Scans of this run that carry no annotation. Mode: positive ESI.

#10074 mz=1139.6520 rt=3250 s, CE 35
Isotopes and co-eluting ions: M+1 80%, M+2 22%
1010.660, 4
1081.548, 100
1111.756, 3
1121.544, 39

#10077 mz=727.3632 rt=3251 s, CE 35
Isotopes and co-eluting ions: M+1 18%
357.246, 16
370.312, 14
377.095, 16
545.688, 11
555.830, 13
597.553, 13
609.211, 16
610.102, 32
612.636, 14
614.611, 23
615.519, 11
629.782, 13
641.844, 17
655.444, 23
681.636, 100
683.602, 15
690.513, 23
708.270, 13

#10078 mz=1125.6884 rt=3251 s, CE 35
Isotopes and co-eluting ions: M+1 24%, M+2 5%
995.639, 7
996.623, 8
1039.610, 3
1066.588, 99
1067.645, 100
1096.588, 3
1097.645, 4
1106.608, 21
1107.619, 27

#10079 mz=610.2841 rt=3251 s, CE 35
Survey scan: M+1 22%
174.170, 3
195.122, 15
236.163, 8
365.251, 13
366.170, 5
368.128, 13
397.260, 100
398.254, 25
434.172, 3
436.110, 15
437.300, 4
448.222, 97
449.236, 28
577.345, 21
578.291, 10
592.220, 4

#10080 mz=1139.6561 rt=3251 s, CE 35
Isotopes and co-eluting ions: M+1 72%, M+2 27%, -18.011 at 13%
1010.521, 4
1080.936, 7
1081.612, 100
1111.608, 3
1121.559, 41

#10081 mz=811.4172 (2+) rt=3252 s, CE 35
666.093, 12
679.852, 24
680.481, 32
722.724, 12
727.764, 4
736.648, 100
737.410, 18
788.104, 18
788.991, 5
793.191, 5
794.057, 5
801.661, 6
1065.449, 6
1066.593, 5
1164.588, 14
1165.576, 9
1221.552, 7
1222.570, 5

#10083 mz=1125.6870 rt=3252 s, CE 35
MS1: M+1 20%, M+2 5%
995.635, 6
996.617, 6
1038.577, 3
1039.689, 4
1066.562, 94
1067.615, 100
1096.614, 3
1097.750, 4
1106.610, 18
1107.666, 26

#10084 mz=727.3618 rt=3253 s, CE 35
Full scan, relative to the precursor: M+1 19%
365.102, 12
367.082, 9
440.658, 8
485.461, 8
537.343, 13
542.181, 6
564.961, 9
597.459, 36
612.125, 12
615.281, 17
635.297, 7
636.854, 9
676.158, 10
681.445, 100
682.105, 26
683.551, 12
691.705, 56
708.744, 37

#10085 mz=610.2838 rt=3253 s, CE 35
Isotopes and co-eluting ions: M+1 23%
195.148, 14
236.180, 7
365.256, 11
366.217, 4
368.171, 10
397.283, 97
398.277, 23
436.178, 14
448.253, 100
449.237, 22
577.311, 21
578.318, 9
592.240, 4

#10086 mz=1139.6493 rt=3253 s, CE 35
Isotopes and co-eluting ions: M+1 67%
1010.688, 3
1053.637, 3
1081.543, 100
1111.601, 3
1121.599, 40

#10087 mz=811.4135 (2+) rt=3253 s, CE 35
666.107, 11
679.883, 31
680.566, 25
722.348, 6
723.068, 8
727.722, 5
736.605, 100
737.410, 17
788.066, 17
793.580, 7
801.675, 6
994.478, 5
1065.449, 7
1066.569, 4
1164.568, 16
1165.623, 10
1221.560, 5
1222.599, 4

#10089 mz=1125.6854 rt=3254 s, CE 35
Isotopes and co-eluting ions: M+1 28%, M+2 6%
995.611, 6
996.613, 5
1038.766, 4
1039.764, 3
1066.055, 14
1066.669, 61
1067.628, 100
1097.612, 5
1106.609, 17
1107.639, 27

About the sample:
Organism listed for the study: Brassica oleracea var. capitata
Mass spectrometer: LTQ-FT (Thermo Fisher Scientific)
This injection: organism: Brassica oleracea var. capitata; tissue: leaf; cultivar: YR Tenkuu
Study: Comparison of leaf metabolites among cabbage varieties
